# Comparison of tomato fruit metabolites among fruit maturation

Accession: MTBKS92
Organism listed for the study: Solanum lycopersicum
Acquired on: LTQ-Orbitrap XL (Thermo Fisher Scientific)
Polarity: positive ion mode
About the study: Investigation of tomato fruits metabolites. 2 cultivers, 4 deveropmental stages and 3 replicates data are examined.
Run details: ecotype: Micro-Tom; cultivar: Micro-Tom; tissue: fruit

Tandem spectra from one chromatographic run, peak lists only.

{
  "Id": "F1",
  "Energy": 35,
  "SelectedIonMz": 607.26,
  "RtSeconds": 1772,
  "ions": [[607.03, 100]]
}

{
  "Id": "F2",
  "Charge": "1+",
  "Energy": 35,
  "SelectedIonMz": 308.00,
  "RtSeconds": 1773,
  "ions": [[154.88, 1], [157.92, 1], [208.90, 1], [233.76, 1], [249.19, 1], [259.74, 1], [266.71, 1], [271.18, 1], [272.34, 1], [272.98, 1], [279.76, 1], [282.90, 1], [287.94, 1], [289.78, 1], [307.64, 100]]
}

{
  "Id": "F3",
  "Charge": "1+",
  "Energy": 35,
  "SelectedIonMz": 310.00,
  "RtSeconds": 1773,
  "ions": [[188.03, 1], [207.85, 1], [251.80, 1], [263.96, 1], [274.95, 1], [280.03, 1], [281.76, 1], [286.24, 1], [289.78, 1], [291.76, 1], [294.69, 1], [301.19, 1], [309.61, 100]]
}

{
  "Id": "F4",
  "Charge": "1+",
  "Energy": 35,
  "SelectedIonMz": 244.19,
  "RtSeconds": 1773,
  "ions": [[225.82, 100]]
}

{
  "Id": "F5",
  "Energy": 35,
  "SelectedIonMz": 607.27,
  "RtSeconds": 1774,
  "ions": [[607.01, 100]]
}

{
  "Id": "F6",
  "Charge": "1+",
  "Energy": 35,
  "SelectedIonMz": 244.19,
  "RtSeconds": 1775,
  "ions": [[225.82, 100]]
}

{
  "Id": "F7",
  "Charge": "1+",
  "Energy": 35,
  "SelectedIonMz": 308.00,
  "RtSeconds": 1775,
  "ions": [[144.03, 1], [203.83, 1], [221.74, 1], [244.81, 1], [252.02, 1], [259.86, 1], [261.02, 1], [261.75, 1], [279.96, 1], [287.81, 1], [290.82, 1], [305.18, 1], [307.64, 100]]
}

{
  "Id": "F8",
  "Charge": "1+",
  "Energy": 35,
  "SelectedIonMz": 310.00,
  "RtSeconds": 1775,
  "ions": [[130.88, 1], [201.99, 1], [210.86, 1], [212.93, 1], [225.92, 1], [250.73, 1], [256.93, 1], [263.96, 1], [264.71, 1], [268.79, 1], [278.96, 1], [281.92, 1], [286.76, 1], [291.83, 1], [292.91, 1], [300.29, 1], [309.64, 100]]
}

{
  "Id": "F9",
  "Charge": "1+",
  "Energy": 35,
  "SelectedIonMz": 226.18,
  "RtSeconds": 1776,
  "ions": [[225.78, 100]]
}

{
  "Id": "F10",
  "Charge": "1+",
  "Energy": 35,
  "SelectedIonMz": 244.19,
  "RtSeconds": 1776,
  "ions": [[225.82, 100]]
}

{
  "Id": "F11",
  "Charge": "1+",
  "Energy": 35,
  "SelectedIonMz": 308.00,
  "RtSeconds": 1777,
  "ions": [[120.92, 1], [140.89, 1], [152.84, 1], [191.85, 1], [229.97, 1], [248.78, 1], [250.22, 1], [254.87, 1], [262.90, 1], [264.89, 1], [266.74, 1], [272.72, 1], [287.06, 1], [288.15, 1], [289.77, 1], [307.60, 100]]
}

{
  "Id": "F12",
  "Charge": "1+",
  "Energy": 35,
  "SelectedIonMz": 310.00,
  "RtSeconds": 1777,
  "ions": [[118.99, 21], [171.98, 10], [202.77, 11], [238.81, 8], [251.76, 27], [260.90, 10], [267.72, 100], [271.82, 11], [274.96, 20], [281.75, 28], [292.80, 28], [300.74, 15]]
}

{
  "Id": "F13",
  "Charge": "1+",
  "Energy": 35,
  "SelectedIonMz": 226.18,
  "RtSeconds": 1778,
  "ions": [[225.78, 100]]
}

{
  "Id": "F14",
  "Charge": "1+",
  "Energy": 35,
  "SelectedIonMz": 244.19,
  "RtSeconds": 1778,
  "ions": [[225.81, 100]]
}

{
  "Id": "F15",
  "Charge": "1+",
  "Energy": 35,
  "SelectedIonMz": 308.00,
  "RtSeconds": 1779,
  "ions": [[209.02, 1], [210.78, 1], [245.06, 1], [247.81, 1], [249.16, 1], [249.95, 1], [254.77, 1], [266.75, 1], [276.81, 1], [280.02, 1], [280.90, 1], [287.68, 1], [289.72, 1], [290.71, 1], [307.65, 100]]
}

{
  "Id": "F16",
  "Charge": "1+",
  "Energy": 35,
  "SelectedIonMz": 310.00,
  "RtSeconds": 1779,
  "ions": [[123.90, 1], [192.83, 1], [201.95, 1], [218.06, 1], [229.91, 1], [239.92, 1], [249.79, 1], [264.91, 1], [268.86, 1], [281.78, 1], [282.86, 1], [289.80, 1], [291.71, 1], [292.86, 1], [307.23, 1], [309.62, 100]]
}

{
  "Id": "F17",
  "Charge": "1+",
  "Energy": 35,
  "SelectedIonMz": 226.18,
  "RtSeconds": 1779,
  "ions": [[225.75, 100]]
}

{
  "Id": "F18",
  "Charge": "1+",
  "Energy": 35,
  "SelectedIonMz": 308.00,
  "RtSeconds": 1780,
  "ions": [[169.80, 7], [207.84, 16], [217.92, 15], [248.75, 7], [249.83, 9], [265.73, 100], [266.71, 24], [269.08, 4], [272.08, 28], [272.79, 26], [279.76, 24], [287.76, 13], [288.82, 5], [289.82, 75], [290.91, 75]]
}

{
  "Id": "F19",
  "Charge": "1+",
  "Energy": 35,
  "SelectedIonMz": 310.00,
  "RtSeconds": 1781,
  "ions": [[172.06, 1], [176.09, 1], [185.98, 1], [226.07, 1], [229.80, 1], [250.97, 1], [251.95, 1], [268.75, 1], [274.30, 1], [275.02, 1], [281.72, 1], [282.89, 1], [291.21, 1], [291.92, 1], [292.75, 1], [293.86, 1], [298.16, 1], [309.60, 100]]
}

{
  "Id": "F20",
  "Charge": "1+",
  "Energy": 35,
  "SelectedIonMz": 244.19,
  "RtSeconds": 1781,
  "ions": [[225.86, 100]]
}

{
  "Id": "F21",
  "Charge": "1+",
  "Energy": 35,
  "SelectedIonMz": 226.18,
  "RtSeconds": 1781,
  "ions": [[225.79, 100]]
}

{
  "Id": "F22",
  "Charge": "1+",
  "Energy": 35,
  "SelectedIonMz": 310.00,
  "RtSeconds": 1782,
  "ions": [[122.91, 1], [150.92, 1], [175.04, 1], [187.91, 1], [192.93, 1], [193.83, 1], [215.89, 1], [226.76, 1], [236.89, 1], [251.83, 1], [263.78, 1], [265.09, 1], [286.35, 1], [289.73, 1], [291.15, 1], [291.95, 1], [292.86, 1], [309.65, 100]]
}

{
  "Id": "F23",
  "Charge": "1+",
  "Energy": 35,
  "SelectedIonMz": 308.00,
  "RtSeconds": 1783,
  "ions": [[98.86, 1], [126.89, 1], [189.07, 1], [198.98, 1], [212.76, 1], [248.97, 1], [261.72, 1], [266.75, 1], [284.91, 1], [288.07, 1], [307.61, 100]]
}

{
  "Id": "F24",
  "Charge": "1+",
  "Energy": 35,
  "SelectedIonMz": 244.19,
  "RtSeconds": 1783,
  "ions": [[225.81, 100]]
}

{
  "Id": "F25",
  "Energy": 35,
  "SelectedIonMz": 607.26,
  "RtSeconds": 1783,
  "ions": [[606.98, 100]]
}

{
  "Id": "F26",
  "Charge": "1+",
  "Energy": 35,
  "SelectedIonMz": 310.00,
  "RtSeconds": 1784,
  "ions": [[111.93, 3], [170.03, 9], [195.89, 4], [197.14, 8], [200.00, 8], [214.81, 6], [233.98, 6], [252.04, 23], [273.95, 5], [274.72, 29], [281.81, 4], [283.88, 8], [288.05, 6], [291.76, 100], [292.71, 71], [300.74, 11]]
}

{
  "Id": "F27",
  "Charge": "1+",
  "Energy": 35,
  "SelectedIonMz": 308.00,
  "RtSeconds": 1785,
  "ions": [[125.88, 1], [181.79, 1], [204.92, 1], [229.87, 1], [272.17, 1], [272.87, 1], [287.68, 1], [288.87, 1], [289.85, 1], [290.79, 1], [307.63, 100]]
}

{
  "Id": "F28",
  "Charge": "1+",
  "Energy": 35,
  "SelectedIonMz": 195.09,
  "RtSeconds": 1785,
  "ions": [[166.81, 29], [176.80, 100]]
}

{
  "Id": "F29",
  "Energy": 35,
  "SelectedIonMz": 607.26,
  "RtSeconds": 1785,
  "ions": [[606.97, 100]]
}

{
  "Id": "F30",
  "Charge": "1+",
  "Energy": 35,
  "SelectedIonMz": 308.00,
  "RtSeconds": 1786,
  "ions": [[166.93, 1], [202.87, 1], [215.80, 1], [217.79, 1], [230.10, 1], [235.97, 1], [250.10, 1], [261.72, 1], [266.74, 1], [279.87, 1], [289.72, 1], [290.72, 1], [298.78, 1], [307.66, 100]]
}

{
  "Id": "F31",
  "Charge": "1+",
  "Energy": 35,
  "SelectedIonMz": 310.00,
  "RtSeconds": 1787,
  "ions": [[146.91, 1], [148.88, 1], [150.85, 1], [163.97, 1], [166.82, 1], [169.91, 1], [193.13, 1], [209.92, 1], [239.80, 1], [243.81, 1], [258.73, 1], [263.76, 1], [267.71, 1], [274.76, 1], [291.12, 1], [291.78, 1], [292.88, 1], [309.62, 100]]
}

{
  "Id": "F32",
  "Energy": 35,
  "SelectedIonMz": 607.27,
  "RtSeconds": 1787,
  "ions": [[607.01, 100]]
}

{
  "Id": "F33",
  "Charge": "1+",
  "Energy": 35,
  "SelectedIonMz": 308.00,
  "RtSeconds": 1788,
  "ions": [[158.88, 1], [169.92, 1], [191.98, 1], [231.78, 1], [248.18, 1], [248.94, 1], [261.82, 1], [262.90, 1], [265.71, 1], [266.71, 1], [272.28, 1], [278.74, 1], [279.85, 1], [281.12, 1], [287.97, 1], [289.69, 1], [290.78, 1], [307.65, 100]]
}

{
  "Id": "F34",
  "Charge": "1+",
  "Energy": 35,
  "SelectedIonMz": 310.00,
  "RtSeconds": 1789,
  "ions": [[109.89, 1], [154.84, 1], [170.83, 1], [174.94, 1], [235.85, 1], [241.74, 1], [251.90, 1], [264.02, 1], [264.87, 1], [289.98, 1], [291.71, 1], [292.71, 1], [300.75, 1], [309.61, 100]]
}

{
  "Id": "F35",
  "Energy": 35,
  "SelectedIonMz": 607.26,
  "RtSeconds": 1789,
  "ions": [[606.97, 100]]
}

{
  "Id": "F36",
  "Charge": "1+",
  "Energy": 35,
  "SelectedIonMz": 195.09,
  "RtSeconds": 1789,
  "ions": [[152.90, 1], [194.70, 100]]
}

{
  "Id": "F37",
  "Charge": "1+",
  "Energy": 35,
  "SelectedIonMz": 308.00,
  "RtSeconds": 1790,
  "ions": [[98.93, 1], [145.88, 1], [219.06, 1], [230.73, 1], [248.88, 1], [249.86, 1], [261.76, 1], [272.79, 1], [276.93, 1], [279.73, 1], [281.87, 1], [287.14, 1], [288.75, 1], [290.03, 1], [290.70, 1], [307.64, 100]]
}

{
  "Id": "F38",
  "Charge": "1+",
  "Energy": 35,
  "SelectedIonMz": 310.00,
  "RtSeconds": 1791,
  "ions": [[183.81, 1], [237.78, 1], [249.05, 1], [252.12, 1], [255.96, 1], [267.74, 1], [273.82, 1], [274.81, 1], [280.07, 1], [281.96, 1], [286.36, 1], [288.96, 1], [291.14, 1], [291.84, 1], [292.87, 1], [294.82, 1], [309.64, 100]]
}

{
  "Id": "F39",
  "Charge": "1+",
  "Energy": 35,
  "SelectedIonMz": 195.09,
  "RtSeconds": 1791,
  "ions": [[176.82, 100]]
}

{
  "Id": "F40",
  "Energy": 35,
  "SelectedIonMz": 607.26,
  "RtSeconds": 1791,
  "ions": [[607.04, 100]]
}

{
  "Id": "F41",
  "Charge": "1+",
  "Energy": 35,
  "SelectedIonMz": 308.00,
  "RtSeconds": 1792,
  "ions": [[307.67, 100]]
}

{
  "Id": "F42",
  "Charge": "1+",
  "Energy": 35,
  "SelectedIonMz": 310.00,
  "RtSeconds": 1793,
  "ions": [[149.15, 5], [208.03, 10], [222.81, 9], [230.86, 3], [268.81, 19], [281.29, 3], [281.98, 5], [291.77, 100], [292.69, 18], [294.72, 8], [301.16, 15], [308.00, 8]]
}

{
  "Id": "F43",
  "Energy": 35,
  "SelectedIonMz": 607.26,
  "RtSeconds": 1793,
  "ions": [[606.96, 100]]
}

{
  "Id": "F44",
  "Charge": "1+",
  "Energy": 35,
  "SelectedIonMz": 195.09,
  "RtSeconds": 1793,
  "ions": [[194.71, 100]]
}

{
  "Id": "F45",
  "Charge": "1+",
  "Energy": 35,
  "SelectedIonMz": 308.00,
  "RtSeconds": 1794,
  "ions": [[180.80, 2], [186.93, 9], [243.91, 6], [248.77, 22], [266.82, 23], [272.02, 34], [272.74, 30], [278.02, 8], [280.91, 10], [289.12, 2], [289.78, 100], [290.68, 52]]
}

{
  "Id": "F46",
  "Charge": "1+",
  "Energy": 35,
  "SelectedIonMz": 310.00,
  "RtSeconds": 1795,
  "ions": [[123.01, 1], [139.07, 1], [180.86, 1], [187.93, 1], [245.94, 1], [250.72, 1], [251.92, 1], [274.84, 1], [281.73, 1], [291.20, 1], [291.84, 1], [309.62, 100]]
}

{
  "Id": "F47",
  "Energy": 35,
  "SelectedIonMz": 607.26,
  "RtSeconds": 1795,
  "ions": [[606.95, 100]]
}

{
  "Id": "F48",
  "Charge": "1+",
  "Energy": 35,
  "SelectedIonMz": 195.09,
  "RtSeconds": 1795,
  "ions": [[176.98, 100], [187.87, 27]]
}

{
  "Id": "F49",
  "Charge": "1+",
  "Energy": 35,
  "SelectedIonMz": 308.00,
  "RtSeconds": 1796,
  "ions": [[138.86, 1], [140.98, 1], [166.01, 1], [184.87, 1], [214.79, 1], [222.83, 1], [239.80, 1], [243.98, 1], [248.81, 1], [271.89, 1], [272.86, 1], [279.79, 1], [280.72, 1], [284.73, 1], [289.77, 1], [290.72, 1], [299.75, 1], [307.65, 100]]
}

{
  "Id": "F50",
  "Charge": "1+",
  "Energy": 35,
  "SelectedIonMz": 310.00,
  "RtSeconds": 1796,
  "ions": [[171.82, 1], [215.76, 1], [220.80, 1], [239.01, 1], [250.90, 1], [251.86, 1], [263.93, 1], [274.84, 1], [288.86, 1], [290.91, 1], [291.91, 1], [292.77, 1], [309.62, 100]]
}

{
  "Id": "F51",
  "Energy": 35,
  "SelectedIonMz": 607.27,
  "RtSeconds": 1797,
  "ions": [[607.02, 100]]
}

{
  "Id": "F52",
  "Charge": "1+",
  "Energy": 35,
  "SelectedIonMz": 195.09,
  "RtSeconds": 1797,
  "ions": [[136.89, 100]]
}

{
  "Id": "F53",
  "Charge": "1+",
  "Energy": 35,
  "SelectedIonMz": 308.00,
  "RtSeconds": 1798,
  "ions": [[307.66, 100]]
}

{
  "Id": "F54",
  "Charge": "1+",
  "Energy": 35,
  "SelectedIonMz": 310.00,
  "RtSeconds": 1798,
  "ions": [[135.83, 9], [172.85, 6], [250.02, 6], [251.89, 9], [274.14, 8], [274.82, 3], [280.86, 5], [282.00, 10], [291.76, 100], [292.81, 15], [299.35, 5], [303.81, 12]]
}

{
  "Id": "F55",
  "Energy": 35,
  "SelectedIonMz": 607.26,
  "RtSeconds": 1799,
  "ions": [[607.04, 100]]
}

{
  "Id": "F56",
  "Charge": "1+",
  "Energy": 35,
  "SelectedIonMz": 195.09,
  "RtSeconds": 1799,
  "ions": [[111.87, 39], [134.96, 100], [153.16, 27]]
}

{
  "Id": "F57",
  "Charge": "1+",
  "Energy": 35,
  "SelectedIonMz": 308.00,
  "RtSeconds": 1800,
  "ions": [[126.85, 1], [156.80, 1], [229.80, 1], [239.84, 1], [244.89, 1], [247.05, 1], [248.05, 1], [248.74, 1], [263.83, 1], [266.91, 1], [278.10, 1], [279.81, 1], [289.04, 1], [290.15, 1], [290.89, 1], [307.61, 100]]
}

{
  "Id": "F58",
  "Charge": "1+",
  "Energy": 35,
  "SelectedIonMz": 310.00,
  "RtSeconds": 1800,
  "ions": [[125.04, 1], [145.88, 1], [255.98, 1], [263.85, 1], [264.86, 1], [265.74, 1], [267.70, 1], [292.82, 1], [293.92, 1], [300.81, 1], [309.63, 100]]
}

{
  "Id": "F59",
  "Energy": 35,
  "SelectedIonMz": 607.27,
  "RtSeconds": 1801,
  "ions": [[607.01, 100]]
}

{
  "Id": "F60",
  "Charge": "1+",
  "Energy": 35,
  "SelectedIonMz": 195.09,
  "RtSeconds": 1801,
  "ions": [[150.92, 1], [194.69, 100]]
}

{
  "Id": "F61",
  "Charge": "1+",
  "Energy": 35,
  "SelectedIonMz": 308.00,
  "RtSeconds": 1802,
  "ions": [[230.81, 1], [232.08, 1], [249.80, 1], [262.81, 1], [271.02, 1], [289.71, 1], [290.81, 1], [299.12, 1], [307.62, 100]]
}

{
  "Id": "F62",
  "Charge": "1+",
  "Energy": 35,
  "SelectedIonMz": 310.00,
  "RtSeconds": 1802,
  "ions": [[252.04, 1], [253.26, 1], [264.88, 1], [268.81, 1], [278.86, 1], [280.26, 1], [291.78, 1], [292.84, 1], [293.82, 1], [294.69, 1], [309.65, 100]]
}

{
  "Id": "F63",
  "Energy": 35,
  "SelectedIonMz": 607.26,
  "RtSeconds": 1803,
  "ions": [[606.97, 100]]
}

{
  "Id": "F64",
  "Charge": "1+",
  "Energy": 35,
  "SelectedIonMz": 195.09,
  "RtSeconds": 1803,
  "ions": [[194.62, 100]]
}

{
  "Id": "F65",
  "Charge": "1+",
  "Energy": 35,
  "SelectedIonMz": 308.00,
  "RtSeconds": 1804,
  "ions": [[121.89, 1], [190.95, 1], [248.85, 1], [261.79, 1], [263.04, 1], [266.80, 1], [270.75, 1], [279.83, 1], [287.76, 1], [289.85, 1], [290.75, 1], [307.65, 100]]
}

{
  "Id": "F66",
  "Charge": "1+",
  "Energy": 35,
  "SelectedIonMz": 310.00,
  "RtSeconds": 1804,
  "ions": [[140.83, 1], [263.78, 1], [273.85, 1], [274.82, 1], [280.88, 1], [283.83, 1], [291.76, 1], [292.80, 1], [294.89, 1], [300.68, 1], [309.64, 100]]
}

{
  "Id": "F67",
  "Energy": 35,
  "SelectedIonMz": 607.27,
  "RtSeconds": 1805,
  "ions": [[606.99, 100]]
}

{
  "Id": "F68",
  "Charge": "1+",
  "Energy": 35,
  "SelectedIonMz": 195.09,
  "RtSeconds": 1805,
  "ions": [[134.84, 1], [148.92, 1], [186.02, 1], [194.70, 100]]
}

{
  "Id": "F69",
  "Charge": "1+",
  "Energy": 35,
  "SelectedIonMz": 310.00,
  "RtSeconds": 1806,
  "ions": [[309.67, 100]]
}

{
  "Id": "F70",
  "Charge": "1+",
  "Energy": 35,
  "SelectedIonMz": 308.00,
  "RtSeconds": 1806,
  "ions": [[144.95, 1], [150.82, 1], [161.90, 1], [170.91, 1], [194.21, 1], [231.94, 1], [248.93, 1], [249.76, 1], [251.72, 1], [265.74, 1], [266.83, 1], [272.20, 1], [272.95, 1], [279.71, 1], [287.71, 1], [289.77, 1], [307.64, 100]]
}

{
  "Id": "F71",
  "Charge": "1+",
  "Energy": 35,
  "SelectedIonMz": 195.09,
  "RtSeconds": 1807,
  "ions": [[139.16, 100]]
}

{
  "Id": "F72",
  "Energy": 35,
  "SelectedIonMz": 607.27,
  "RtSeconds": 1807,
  "ions": [[607.01, 100]]
}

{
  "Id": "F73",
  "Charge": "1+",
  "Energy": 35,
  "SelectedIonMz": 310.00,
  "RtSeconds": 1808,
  "ions": [[154.86, 1], [194.23, 1], [215.91, 1], [249.91, 1], [251.77, 1], [253.99, 1], [266.31, 1], [268.71, 1], [274.79, 1], [281.75, 1], [291.76, 1], [292.71, 1], [294.73, 1], [309.61, 100]]
}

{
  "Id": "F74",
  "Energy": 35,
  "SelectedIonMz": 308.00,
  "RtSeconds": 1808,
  "ions": [[128.94, 1], [148.93, 1], [230.85, 1], [247.74, 1], [248.83, 1], [250.99, 1], [266.16, 1], [287.97, 1], [289.71, 1], [290.73, 1], [307.61, 100]]
}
